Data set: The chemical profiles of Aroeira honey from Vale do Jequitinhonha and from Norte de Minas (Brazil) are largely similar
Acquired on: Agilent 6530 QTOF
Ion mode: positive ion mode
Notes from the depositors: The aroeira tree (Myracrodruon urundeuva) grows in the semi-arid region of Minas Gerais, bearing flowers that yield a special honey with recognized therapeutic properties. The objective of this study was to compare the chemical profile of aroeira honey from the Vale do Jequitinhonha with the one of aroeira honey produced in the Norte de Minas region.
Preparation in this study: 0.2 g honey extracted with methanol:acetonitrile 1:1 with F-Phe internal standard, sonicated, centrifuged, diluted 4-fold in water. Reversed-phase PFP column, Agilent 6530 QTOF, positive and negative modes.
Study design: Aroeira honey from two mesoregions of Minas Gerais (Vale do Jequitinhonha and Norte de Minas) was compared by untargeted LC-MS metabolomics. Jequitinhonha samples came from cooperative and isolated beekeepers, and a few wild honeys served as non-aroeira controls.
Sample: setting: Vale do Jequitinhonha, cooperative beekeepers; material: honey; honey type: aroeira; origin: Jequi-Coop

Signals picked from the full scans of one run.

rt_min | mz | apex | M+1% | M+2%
9.18 | 261.034 | 4.6e3 | - | -
9.18 | 253.052 | 3.8e3 | - | -
9.18 | 105.069 | 3.0e3 | - | -
9.18 | 541.111 | 2.9e3 | - | -
9.18 | 393.122 | 2.7e3 | - | -
9.18 | 245.063 | 2.6e3 | - | -
9.18 | 193.108 | 2.5e3 | - | -
9.18 | 379.148 | 2.4e3 | - | -
9.18 | 543.105 | 2.4e3 | - | -
9.18 | 401.248 | 2.3e3 | - | -
9.18 | 571.144 | 2.3e3 | - | -
9.18 | 399.258 | 2.0e3 | 32 | -
9.18 | 291.083 | 1.9e3 | - | -
9.18 | 381.114 | 1.7e3 | - | -
9.18 | 105.043 | 1.7e3 | - | -
9.18 | 577.086 | 1.7e3 | - | -
9.18 | 227.054 | 1.6e3 | - | -
9.18 | 365.226 | 1.6e3 | - | -
9.18 | 357.146 | 1.5e3 | - | -
9.18 | 245.021 | 1.5e3 | - | -
9.18 | 443.139 | 1.5e3 | - | -
9.18 | 325.027 | 1.4e3 | - | -
9.18 | 573.139 | 1.4e3 | - | -
9.18 | 182.120 | 1.4e3 | - | -
9.18 | 108.996 | 1.4e3 | - | -
9.18 | 542.106 | 1.4e3 | - | -
9.18 | 266.068 | 1.4e3 | - | -
9.18 | 331.063 | 1.3e3 | - | -
9.18 | 133.101 | 1.3e3 | - | -
9.18 | 421.255 | 1.3e3 | - | -
9.18 | 432.206 | 1.2e3 | - | -
9.18 | 240.114 | 1.2e3 | - | -
9.18 | 307.055 | 1.2e3 | - | -
9.18 | 285.052 | 1.2e3 | - | -
9.18 | 119.016 | 1.2e3 | - | -
9.18 | 578.085 | 1.2e3 | - | -
9.18 | 194.113 | 1.1e3 | - | -
9.19 | 271.063 | 5.2e3 | - | -
9.19 | 255.090 | 5.1e3 | - | -
9.19 | 431.209 | 4.9e3 | - | -
9.19 | 239.112 | 4.6e3 | 28 | -
9.19 | 468.190 | 4.2e3 | - | -
9.19 | 111.081 | 4.1e3 | - | -
9.19 | 243.022 | 3.4e3 | - | -
9.19 | 143.001 | 3.3e3 | - | -
9.19 | 597.294 | 3.1e3 | 45 | -
9.19 | 225.057 | 2.9e3 | - | -
9.19 | 223.064 | 2.7e3 | - | -
9.19 | 321.094 | 2.0e3 | - | -
9.19 | 277.093 | 1.7e3 | - | -
9.19 | 465.236 | 1.6e3 | - | -
9.19 | 527.225 | 1.5e3 | - | -
9.19 | 123.012 | 1.4e3 | - | -
9.19 | 599.069 | 1.4e3 | - | -
9.19 | 309.094 | 1.4e3 | - | -
9.19 | 151.041 | 1.2e3 | - | -
9.19 | 138.066 | 1.2e3 | - | -
9.19 | 551.253 | 1.2e3 | - | -
9.20 | 199.115 | 4.9e3 | - | -
9.20 | 249.092 | 3.2e3 | - | -
9.20 | 541.222 | 2.6e3 | - | -
9.20 | 383.297 | 2.4e3 | - | -
9.20 | 123.116 | 1.9e3 | - | -
9.20 | 290.090 | 1.6e3 | - | -
9.20 | 409.154 | 1.2e3 | - | -
9.20 | 261.127 | 1.2e3 | - | -
9.21 | 323.109 | 1.8e3 | - | -
9.21 | 533.264 | 1.5e3 | - | -
9.21 | 237.078 | 1.4e3 | - | -
9.21 | 124.990 | 1.2e3 | - | -
9.21 | 376.125 | 1.1e3 | - | -
9.21 | 314.130 | 2.5e3 | - | -
9.21 | 465.191 | 1.9e3 | - | -
9.21 | 308.130 | 1.8e3 | - | -
9.21 | 411.194 | 1.6e3 | - | -
9.21 | 250.091 | 1.2e3 | - | -
9.21 | 427.183 | 1.1e3 | - | -
9.22 | 211.085 | 3.1e3 | - | -
9.22 | 318.109 | 2.4e3 | - | -
9.22 | 130.066 | 1.5e3 | - | -
9.23 | 244.941 | 1.8e3 | - | -
9.24 | 167.106 | 1.8e3 | - | -
9.24 | 133.926 | 1.7e3 | - | -
9.24 | 353.111 | 1.3e3 | - | -
9.24 | 123.079 | 1.2e3 | - | -
9.25 | 147.055 | 4.0e3 | - | -
9.25 | 258.112 | 2.9e3 | - | -
9.26 | 228.102 | 2.1e3 | - | -
9.26 | 276.160 | 1.9e3 | - | -
9.26 | 359.159 | 1.7e3 | - | -
9.26 | 121.101 | 1.4e3 | - | -
9.26 | 413.136 | 1.3e3 | - | -
9.27 | 287.101 | 3.7e3 | - | -
9.27 | 141.036 | 1.4e3 | - | -
9.27 | 127.073 | 1.3e3 | - | -
9.27 | 259.111 | 1.2e3 | - | -
9.27 | 441.805 | 1.1e3 | - | -
9.27 | 267.112 | 1.1e3 | - | -
9.27 | 285.122 | 4.7e3 | 18 | -
9.27 | 319.174 | 2.4e3 | - | -
9.27 | 193.140 | 2.1e3 | - | -
9.27 | 245.079 | 1.5e3 | - | -
9.27 | 116.930 | 1.5e3 | - | -
9.27 | 259.115 | 1.2e3 | - | -
9.28 | 215.081 | 4.5e3 | - | -
9.28 | 411.161 | 4.1e3 | - | -
9.28 | 255.109 | 1.6e3 | - | -
9.28 | 141.959 | 1.5e3 | - | -
9.28 | 152.981 | 1.5e3 | - | -
9.28 | 376.130 | 1.2e3 | - | -
9.29 | 118.917 | 2.5e3 | - | -
9.29 | 169.076 | 2.4e3 | - | -
9.29 | 345.146 | 2.1e3 | - | -
9.29 | 441.799 | 1.5e3 | - | -
9.29 | 349.182 | 1.2e3 | - | -
9.29 | 178.085 | 1.2e3 | - | -
9.30 | 336.109 | 2.4e3 | - | -
9.30 | 381.141 | 2.0e3 | 36 | -
9.30 | 279.156 | 1.2e3 | - | -
9.31 | 289.163 | 3.6e3 | - | -
9.31 | 264.123 | 1.3e3 | - | -
9.32 | 204.981 | 1.2e3 | - | -
9.32 | 405.125 | 1.9e3 | - | -
9.32 | 357.148 | 1.1e3 | - | -
9.33 | 337.089 | 2.9e3 | 27 | -
9.33 | 389.175 | 2.1e3 | - | -
9.33 | 346.089 | 1.8e3 | - | -
9.33 | 430.145 | 1.4e3 | - | -
9.33 | 148.991 | 1.2e3 | - | -
9.34 | 381.116 | 4.5e3 | 28 | 17
9.34 | 204.011 | 3.0e3 | - | -
9.34 | 415.011 | 1.7e3 | - | -
9.34 | 405.045 | 1.5e3 | - | -
9.34 | 300.996 | 1.5e3 | - | -
9.34 | 219.998 | 1.3e3 | - | -
9.34 | 279.020 | 1.2e3 | - | -
9.34 | 158.095 | 1.1e3 | - | -
9.35 | 249.024 | 4.5e3 | - | -
9.35 | 383.061 | 3.2e3 | 37 | -
9.35 | 629.062 | 3.0e3 | 38 | -
9.35 | 147.982 | 3.0e3 | - | -
9.35 | 275.995 | 2.6e3 | - | -
9.35 | 244.045 | 2.6e3 | - | -
9.35 | 217.098 | 2.4e3 | - | -
9.35 | 260.023 | 2.2e3 | - | -
9.35 | 587.074 | 2.0e3 | - | -
9.35 | 825.068 | 1.7e3 | 57 | -
9.35 | 109.028 | 1.5e3 | - | -
9.35 | 617.029 | 1.5e3 | - | -
9.35 | 257.093 | 1.4e3 | - | -
9.35 | 439.159 | 1.4e3 | - | -
9.35 | 321.095 | 1.4e3 | - | -
9.35 | 266.040 | 1.3e3 | - | -
9.35 | 245.048 | 1.2e3 | - | -
9.36 | 385.050 | 5.4e3 | 24 | -
9.36 | 251.014 | 5.2e3 | - | -
9.36 | 623.044 | 3.6e3 | 29 | -
9.36 | 177.993 | 2.3e3 | - | -
9.36 | 105.044 | 2.1e3 | - | -
9.36 | 365.101 | 2.0e3 | - | -
9.36 | 283.065 | 1.7e3 | - | -
9.36 | 483.150 | 1.6e3 | - | -
9.36 | 430.152 | 1.5e3 | - | -
9.36 | 162.971 | 1.4e3 | - | -
9.36 | 355.049 | 1.3e3 | - | -
9.36 | 223.017 | 1.1e3 | - | -
9.36 | 397.092 | 1.1e3 | - | -
9.37 | 153.028 | 5.2e3 | - | -
9.37 | 172.062 | 2.3e3 | - | -
9.37 | 395.076 | 2.3e3 | - | -
9.37 | 286.200 | 2.2e3 | - | -
9.37 | 360.130 | 2.0e3 | - | -
9.37 | 108.055 | 1.8e3 | - | -
9.37 | 329.171 | 1.7e3 | - | -
9.37 | 111.044 | 1.6e3 | - | -
9.37 | 163.977 | 1.5e3 | - | -
9.37 | 425.164 | 1.4e3 | - | -
9.37 | 160.078 | 1.2e3 | - | -
9.38 | 359.133 | 3.4e3 | - | -
9.38 | 175.007 | 2.1e3 | - | -
9.38 | 123.044 | 1.8e3 | - | -
9.38 | 372.162 | 1.4e3 | - | -
9.39 | 229.097 | 2.7e3 | - | -
9.39 | 315.153 | 2.3e3 | - | -
9.40 | 343.135 | 2.2e3 | - | -
9.40 | 315.157 | 1.6e3 | - | -
9.40 | 273.180 | 1.3e3 | - | -
9.40 | 317.112 | 1.3e3 | - | -
9.41 | 388.256 | 1.8e3 | 36 | -
9.41 | 343.131 | 1.3e3 | - | -
9.41 | 375.162 | 1.2e3 | - | -
9.42 | 371.227 | 2.6e3 | - | -
9.42 | 388.252 | 1.9e3 | 34 | -
9.43 | 270.091 | 1.9e3 | - | -
9.43 | 129.102 | 1.7e3 | - | -
9.43 | 334.109 | 2.8e3 | - | -
9.43 | 290.101 | 1.6e3 | - | -
9.43 | 138.965 | 1.3e3 | - | -
9.43 | 367.133 | 1.1e3 | - | -
9.44 | 183.092 | 2.6e3 | - | -
9.44 | 139.075 | 1.8e3 | - | -
9.44 | 283.170 | 1.7e3 | - | -
9.44 | 360.134 | 1.3e3 | - | -
9.44 | 485.164 | 1.2e3 | - | -
9.44 | 122.068 | 1.1e3 | - | -
9.44 | 329.113 | 1.1e3 | - | -
9.45 | 176.070 | 4.8e3 | - | -
9.45 | 303.135 | 3.0e3 | - | -
9.45 | 315.146 | 1.6e3 | - | -
9.45 | 339.085 | 1.3e3 | - | -
9.45 | 144.176 | 1.1e3 | - | -
9.46 | 241.941 | 2.2e3 | - | -
9.46 | 335.100 | 1.2e3 | - | -
9.46 | 167.033 | 1.2e3 | - | -
9.47 | 269.127 | 2.9e3 | - | -
9.47 | 292.164 | 1.4e3 | - | -
9.48 | 269.129 | 3.7e3 | - | -
9.48 | 209.116 | 2.1e3 | - | -
9.48 | 166.086 | 2.1e3 | - | -
9.48 | 463.171 | 2.0e3 | - | -
9.48 | 149.093 | 1.2e3 | - | -
9.48 | 267.119 | 2.8e3 | - | -
9.48 | 207.139 | 1.9e3 | - | -
9.48 | 148.039 | 1.8e3 | - | -
9.48 | 123.080 | 1.5e3 | - | -
9.49 | 185.107 | 5.1e3 | 21 | -
9.49 | 425.158 | 1.6e3 | 40 | -
9.49 | 285.120 | 1.5e3 | - | -
9.49 | 265.022 | 1.5e3 | - | -
9.49 | 411.157 | 1.4e3 | - | -
9.50 | 302.137 | 4.9e3 | - | -
9.50 | 407.187 | 2.2e3 | - | -
9.50 | 110.070 | 1.6e3 | - | -
9.50 | 201.124 | 1.2e3 | - | -
9.50 | 227.122 | 1.1e3 | - | -
9.51 | 158.059 | 2.9e3 | - | -
9.51 | 149.097 | 1.4e3 | - | -
9.51 | 315.151 | 1.4e3 | - | -
9.51 | 130.029 | 1.2e3 | - | -
9.51 | 105.033 | 1.2e3 | - | -
9.52 | 337.090 | 3.9e3 | - | -
9.52 | 188.069 | 3.4e3 | - | -
9.52 | 334.113 | 2.9e3 | - | -
9.52 | 373.154 | 1.7e3 | - | -
9.52 | 297.100 | 1.2e3 | - | -
9.53 | 274.118 | 3.2e3 | - | -
9.53 | 127.039 | 1.7e3 | - | -
9.53 | 245.132 | 1.7e3 | - | -
9.53 | 267.064 | 1.5e3 | - | -
9.53 | 307.077 | 1.3e3 | - | -
9.53 | 335.108 | 1.3e3 | - | -
9.53 | 233.134 | 1.2e3 | - | -
9.53 | 186.146 | 1.1e3 | - | -
9.54 | 311.112 | 3.6e3 | 23 | -
9.54 | 105.069 | 1.4e3 | - | -
9.54 | 128.070 | 3.3e3 | - | -
9.54 | 347.123 | 3.2e3 | - | -
9.54 | 476.182 | 2.4e3 | 48 | -
9.54 | 217.102 | 1.2e3 | - | -
9.55 | 381.135 | 2.7e3 | - | -
9.55 | 232.132 | 2.5e3 | - | -
9.55 | 123.083 | 1.6e3 | - | -
9.55 | 216.979 | 1.3e3 | - | -
9.56 | 122.067 | 1.5e3 | - | -
9.56 | 356.161 | 1.3e3 | - | -
9.57 | 118.085 | 3.6e3 | - | -
9.57 | 120.045 | 3.4e3 | - | -
9.57 | 474.194 | 2.4e3 | - | -
9.57 | 243.112 | 2.1e3 | - | -
9.57 | 116.050 | 1.8e3 | - | -
9.57 | 347.083 | 1.7e3 | - | -
9.57 | 162.054 | 1.4e3 | - | -
9.57 | 348.130 | 1.3e3 | - | -
9.58 | 329.173 | 2.5e3 | 30 | -
9.58 | 321.092 | 2.3e3 | - | -
9.58 | 172.038 | 1.7e3 | - | -
9.58 | 353.303 | 1.4e3 | - | -
9.58 | 266.135 | 1.4e3 | - | -
9.58 | 283.153 | 1.3e3 | - | -
9.59 | 265.133 | 3.0e3 | - | -
9.59 | 273.123 | 1.9e3 | - | -
9.59 | 317.112 | 1.2e3 | - | -
9.59 | 201.121 | 1.2e3 | - | -
9.59 | 195.087 | 1.1e3 | - | -
9.59 | 121.028 | 3.6e3 | - | -
9.59 | 297.239 | 2.8e3 | 23 | -
9.59 | 118.916 | 2.5e3 | - | -
9.59 | 315.157 | 2.0e3 | - | -
9.59 | 279.158 | 1.7e3 | - | -
9.59 | 313.118 | 1.5e3 | - | -
9.59 | 116.929 | 1.2e3 | - | -
9.60 | 458.199 | 4.8e3 | 24 | -
9.60 | 131.928 | 4.7e3 | - | -
9.60 | 161.060 | 2.1e3 | - | -
9.60 | 200.105 | 1.9e3 | - | -
9.60 | 132.080 | 1.6e3 | - | -
9.60 | 179.070 | 1.3e3 | - | -
9.60 | 158.154 | 1.1e3 | - | -
9.60 | 601.237 | 1.1e3 | - | -
9.61 | 159.090 | 3.4e3 | - | -
9.61 | 394.138 | 2.9e3 | 34 | -
9.61 | 361.125 | 2.3e3 | - | -
9.61 | 141.958 | 1.3e3 | - | -
9.61 | 289.126 | 1.2e3 | - | -
9.61 | 439.187 | 1.2e3 | - | -
9.62 | 260.092 | 2.5e3 | - | -
9.62 | 285.119 | 1.8e3 | - | -
9.62 | 427.187 | 1.7e3 | - | -
9.62 | 325.271 | 1.5e3 | - | -
9.62 | 273.180 | 1.3e3 | - | -
9.63 | 123.079 | 2.7e3 | - | -
9.63 | 158.096 | 2.2e3 | - | -
9.63 | 128.048 | 2.1e3 | - | -
9.63 | 360.135 | 1.8e3 | - | -
9.63 | 230.011 | 1.3e3 | - | -
9.63 | 132.043 | 1.3e3 | - | -
9.63 | 216.977 | 1.3e3 | - | -
9.63 | 257.096 | 1.2e3 | - | -
9.63 | 120.907 | 1.1e3 | - | -
9.63 | 265.096 | 1.1e3 | - | -
9.64 | 319.170 | 2.4e3 | - | -
9.64 | 409.181 | 2.0e3 | 43 | -
9.64 | 258.113 | 1.4e3 | - | -
9.64 | 118.064 | 1.3e3 | - | -
9.64 | 143.071 | 1.3e3 | - | -
9.64 | 214.180 | 1.1e3 | - | -
9.64 | 119.085 | 1.1e3 | - | -
9.65 | 289.162 | 4.6e3 | - | -
9.65 | 350.112 | 1.6e3 | - | -
9.65 | 345.148 | 1.5e3 | - | -
9.65 | 209.076 | 1.1e3 | - | -
9.65 | 307.114 | 4.6e3 | - | -
9.65 | 276.179 | 1.9e3 | - | -
9.65 | 293.100 | 1.5e3 | - | -
9.65 | 943.992 | 1.2e3 | - | -
9.66 | 166.086 | 1.9e3 | - | -
9.66 | 116.931 | 1.2e3 | - | -
9.67 | 267.113 | 4.1e3 | - | -
9.67 | 334.221 | 2.9e3 | - | -
9.67 | 289.124 | 1.1e3 | - | -
9.68 | 167.064 | 1.3e3 | - | -
9.68 | 402.143 | 1.1e3 | - | -
9.70 | 145.178 | 2.6e3 | - | -
9.70 | 350.252 | 1.2e3 | - | -
9.70 | 211.130 | 1.8e3 | - | -
9.70 | 126.948 | 1.3e3 | - | -
9.71 | 263.117 | 1.9e3 | - | -
9.71 | 315.105 | 1.4e3 | - | -
9.72 | 413.073 | 1.2e3 | - | -
9.72 | 265.028 | 1.2e3 | - | -
9.73 | 209.113 | 3.7e3 | 15 | -
9.73 | 115.054 | 2.1e3 | - | -
9.73 | 160.074 | 1.7e3 | - | -
9.73 | 413.077 | 1.1e3 | - | -
9.73 | 441.296 | 1.1e3 | - | -
9.74 | 123.044 | 3.1e3 | - | -
9.74 | 149.058 | 2.4e3 | - | -
9.74 | 367.128 | 2.2e3 | - | -
9.74 | 161.062 | 1.8e3 | - | -
9.75 | 329.170 | 2.2e3 | - | -
9.75 | 271.085 | 2.0e3 | - | -
9.75 | 273.182 | 1.1e3 | - | -
9.75 | 317.114 | 1.1e3 | - | -
9.75 | 302.137 | 4.7e3 | - | -
9.75 | 345.151 | 2.8e3 | - | -
9.76 | 513.157 | 4.8e3 | 20 | -
9.76 | 289.162 | 2.3e3 | - | -
9.76 | 407.179 | 1.7e3 | - | -
9.76 | 349.138 | 1.6e3 | - | -
9.76 | 267.061 | 1.5e3 | - | -
9.76 | 360.104 | 1.2e3 | - | -
9.77 | 289.122 | 1.1e3 | - | -
9.78 | 253.104 | 4.6e3 | - | -
9.78 | 171.054 | 2.2e3 | - | -
9.78 | 533.220 | 1.9e3 | - | -
9.78 | 126.967 | 1.4e3 | - | -
9.78 | 111.083 | 1.2e3 | - | -
9.79 | 331.128 | 3.4e3 | 27 | -
9.79 | 123.116 | 1.4e3 | - | -
9.79 | 201.121 | 1.2e3 | - | -
9.80 | 432.280 | 2.5e3 | - | -
9.80 | 415.253 | 2.4e3 | - | -
9.80 | 333.146 | 2.2e3 | - | -
9.80 | 392.159 | 1.5e3 | - | -
9.80 | 211.087 | 1.5e3 | - | -
9.80 | 329.166 | 1.4e3 | - | -
9.80 | 433.139 | 1.2e3 | - | -
9.81 | 415.256 | 2.5e3 | - | -
9.81 | 381.144 | 2.3e3 | - | -
9.81 | 279.156 | 1.6e3 | - | -
9.81 | 261.123 | 1.5e3 | - | -
9.81 | 348.121 | 1.2e3 | - | -
9.81 | 335.106 | 1.2e3 | - | -
9.81 | 311.111 | 5.6e3 | 20 | -
9.81 | 195.091 | 4.8e3 | - | -
9.81 | 367.077 | 4.6e3 | 17 | -
9.81 | 309.159 | 2.9e3 | 35 | -
9.81 | 225.102 | 2.4e3 | - | -
9.81 | 167.067 | 1.5e3 | - | -
9.81 | 360.164 | 1.4e3 | - | -
